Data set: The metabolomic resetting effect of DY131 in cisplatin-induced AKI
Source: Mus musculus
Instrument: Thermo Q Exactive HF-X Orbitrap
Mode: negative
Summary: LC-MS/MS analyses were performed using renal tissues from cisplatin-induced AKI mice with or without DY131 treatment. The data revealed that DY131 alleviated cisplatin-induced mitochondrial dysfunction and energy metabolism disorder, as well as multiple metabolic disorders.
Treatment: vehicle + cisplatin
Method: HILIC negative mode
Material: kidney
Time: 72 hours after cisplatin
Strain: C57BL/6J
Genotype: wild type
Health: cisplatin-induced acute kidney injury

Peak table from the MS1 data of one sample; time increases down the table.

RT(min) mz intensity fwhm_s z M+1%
3.13 210.982 2.5e5 12 - -
3.13 206.048 1.4e5 4 - -
3.15 362.073 2.2e5 5 - -
3.16 838.005 8.4e4 5 - -
3.18 70.945 1.9e5 4 - -
3.18 361.202 1.6e5 5 - -
3.18 946.007 7.4e4 4 - -
3.18 136.862 6.6e4 6 - -
3.18 328.483 5.8e4 4 - -
3.19 193.978 2.9e5 5 - -
3.19 89.968 2.0e5 5 - -
3.19 197.972 2.0e5 4 - -
3.19 144.969 1.8e5 4 - -
3.19 72.942 1.4e5 5 - -
3.19 356.982 6.3e4 4 - -
3.21 132.867 2.1e5 14 - -
3.21 145.991 1.9e5 4 - -
3.22 845.630 1.7e5 14 1 48
3.24 172.020 2.2e5 7 - -
3.24 238.075 1.7e5 5 - -
3.24 168.913 1.7e5 5 - -
3.24 237.090 1.7e5 5 - -
3.24 198.016 1.5e5 5 - -
3.24 847.642 1.5e5 10 1 58
3.24 149.044 1.3e5 5 - -
3.24 367.139 9.7e4 4 - -
3.24 819.613 7.4e4 7 - -
3.24 245.093 6.5e4 6 - -
3.24 169.833 4.2e4 6 - -
3.25 192.958 2.8e5 5 - -
3.25 188.001 2.6e5 4 - -
3.25 259.987 1.9e5 5 - -
3.25 149.995 1.4e5 20 - -
3.25 277.155 9.5e4 7 - -
3.25 204.033 8.1e4 12 - -
3.25 248.092 7.4e4 6 - -
3.25 107.035 6.0e4 10 - -
3.27 326.110 1.7e5 8 - -
3.27 253.092 1.0e5 8 - -
3.27 724.486 8.2e4 5 - -
3.27 140.034 7.8e4 10 - -
3.27 75.007 7.7e4 10 - -
3.27 234.080 7.7e4 5 - -
3.27 122.023 6.7e4 13 - -
3.27 266.089 6.7e4 5 - -
3.27 469.100 6.7e4 15 - -
3.27 157.979 4.8e4 6 - -
3.27 160.024 4.0e4 8 - -
3.28 325.184 1.2e5 11 - -
3.28 231.969 8.2e4 6 - -
3.28 192.065 8.0e4 7 - -
3.28 283.083 4.5e4 8 - -
3.30 180.027 2.4e5 7 - -
3.30 687.543 2.2e5 6 1 38
3.30 276.072 2.1e5 8 - -
3.30 177.039 1.9e5 20 - -
3.30 131.034 1.9e5 8 - -
3.30 735.522 1.9e5 8 1 50
3.30 197.056 1.9e5 7 - -
3.30 114.018 1.8e5 7 - -
3.30 528.273 1.2e5 3 - -
3.30 798.576 1.2e5 4 - -
3.30 106.040 1.0e5 7 - -
3.30 606.378 8.5e4 6 2 113
3.30 158.909 7.1e4 6 - -
3.30 416.058 5.9e4 5 - -
3.30 142.050 5.8e4 9 - -
3.30 301.069 5.1e4 4 - -
3.31 800.590 2.5e5 6 1 49
3.31 219.038 2.2e5 6 - -
3.31 155.982 1.5e5 7 - -
3.31 280.131 8.4e4 4 - -
3.31 161.045 8.0e4 8 - -
3.31 685.529 6.3e4 5 - -
3.31 289.067 5.9e4 5 - -
3.31 178.050 4.7e4 10 - -
3.31 73.028 4.6e4 8 - -
3.33 110.035 2.4e5 4 - -
3.33 88.003 9.8e4 8 - -
3.33 97.757 9.4e4 9 - -
3.33 295.024 8.7e4 5 - -
3.33 240.035 7.4e4 7 - -
3.33 148.039 7.1e4 9 - -
3.33 233.029 6.8e4 8 - -
3.33 579.356 6.3e4 6 - -
3.33 124.039 6.0e4 6 - -
3.33 237.061 5.4e4 5 - -
3.34 283.264 2.7e5 5 - -
3.34 109.039 2.4e5 10 - -
3.34 159.029 1.4e5 7 - -
3.34 102.018 1.3e5 14 - -
3.34 179.037 1.1e5 7 - -
3.34 86.023 1.1e5 20 - -
3.34 126.030 8.3e4 9 - -
3.34 194.012 7.7e4 6 - -
3.34 105.018 5.6e4 14 - -
3.34 82.953 5.4e4 10 - -
3.36 281.248 2.7e5 5 1 19
3.36 279.232 1.2e5 7 - -
3.36 356.219 1.1e5 3 - -
3.36 127.014 6.5e4 14 - -
3.39 328.125 1.8e5 7 - -
3.39 147.065 1.4e5 13 - -
3.39 278.050 1.4e5 6 - -
3.39 290.051 9.1e4 7 - -
3.40 116.034 1.8e5 12 - -
3.40 100.003 1.7e5 13 - -
3.40 843.659 1.4e5 5 - -
3.40 351.056 1.3e5 4 - -
3.40 254.015 1.1e5 15 - -
3.42 261.084 2.9e5 5 - -
3.42 311.168 2.1e5 17 - -
3.42 273.028 1.4e5 4 - -
3.43 128.034 1.4e5 18 - -
3.43 84.008 1.2e5 19 - -
3.45 124.006 2.3e5 5 - -
3.47 857.588 2.3e5 6 1 55
3.47 74.023 2.2e5 5 - -
3.47 156.066 7.2e4 5 - -
3.48 894.633 2.6e5 4 - -
3.48 109.051 2.4e5 5 - -
3.48 243.171 1.7e5 3 - -
3.48 374.176 1.6e5 3 - -
3.48 137.035 1.3e5 6 - -
3.48 173.008 1.3e5 7 - -
3.48 80.964 5.7e4 5 - -
3.50 232.976 2.7e5 5 - -
3.50 800.590 2.5e5 4 1 50
3.50 153.018 1.5e5 5 - -
3.50 685.530 1.1e5 4 - -
3.50 735.521 8.0e4 4 - -
3.51 180.027 8.4e4 5 - -
3.51 276.072 6.8e4 10 - -
3.51 106.040 6.2e4 16 - -
3.51 243.062 5.7e4 11 - -
3.53 85.028 1.5e5 11 - -
3.53 918.613 1.4e5 4 - -
3.54 238.989 9.0e4 4 - -
3.54 256.013 8.8e4 7 - -
3.54 174.991 7.7e4 9 - -
3.54 213.016 5.9e4 8 - -
3.54 228.993 5.8e4 7 - -
3.54 132.867 3.6e4 7 - -
3.54 71.013 3.2e4 9 - -
3.56 528.309 1.4e5 4 - -
3.56 162.022 9.4e4 6 - -
3.56 122.024 6.6e4 5 - -
3.57 163.060 2.5e5 5 - -
3.57 109.051 2.3e5 20 - -
3.57 199.037 1.9e5 5 - -
3.57 261.043 1.9e5 4 - -
3.57 290.070 1.2e5 4 - -
3.57 152.034 1.1e5 24 - -
3.57 462.758 5.8e4 14 - -
3.57 167.034 5.4e4 5 - -
3.57 475.265 5.0e4 5 - -
3.59 224.165 2.6e5 25 - -
3.59 273.007 1.7e5 5 - -
3.59 538.351 1.2e5 3 - -
3.59 148.039 8.1e4 17 - -
3.59 206.154 6.7e4 26 - -
3.59 232.064 3.6e4 5 - -
3.60 180.033 1.6e5 4 - -
3.60 469.100 8.9e4 14 - -
3.62 504.310 2.8e5 4 - -
3.62 262.092 1.6e5 11 - -
3.62 151.060 1.4e5 35 - -
3.62 309.170 1.0e5 16 - -
3.63 244.082 2.5e5 5 - -
3.63 830.499 1.1e5 5 - -
3.63 303.232 5.6e4 8 - -
3.65 460.282 1.5e5 5 - -
3.65 74.024 1.1e5 5 - -
3.65 229.155 1.1e5 6 - -
3.65 838.560 9.3e4 5 - -
3.65 298.070 7.8e4 21 - -
3.65 146.023 6.3e4 13 - -
3.65 149.044 5.3e4 26 - -
3.65 105.018 3.5e4 8 - -
3.66 212.092 2.8e5 4 - -
3.66 836.539 1.8e5 7 - -
3.66 832.512 1.3e5 5 - -
3.66 100.028 6.6e4 9 - -
3.66 925.521 5.6e4 5 - -
3.68 806.496 2.3e5 7 1 45
3.68 283.264 1.8e5 12 - -
3.68 781.503 1.5e5 4 - -
3.68 621.387 1.5e5 5 - -
3.68 461.248 1.3e5 15 2 55
3.68 147.065 8.3e4 12 - -
3.68 165.054 3.4e4 14 - -
3.69 506.325 2.8e5 4 - -
3.69 568.362 1.7e5 4 - -
3.69 462.256 1.1e5 5 - -
3.69 225.168 4.0e4 20 - -
3.71 325.089 2.0e5 21 - -
3.71 514.284 1.9e5 3 - -
3.71 177.990 1.5e5 13 - -
3.71 504.309 1.3e5 4 - -
3.71 282.252 4.3e4 11 - -
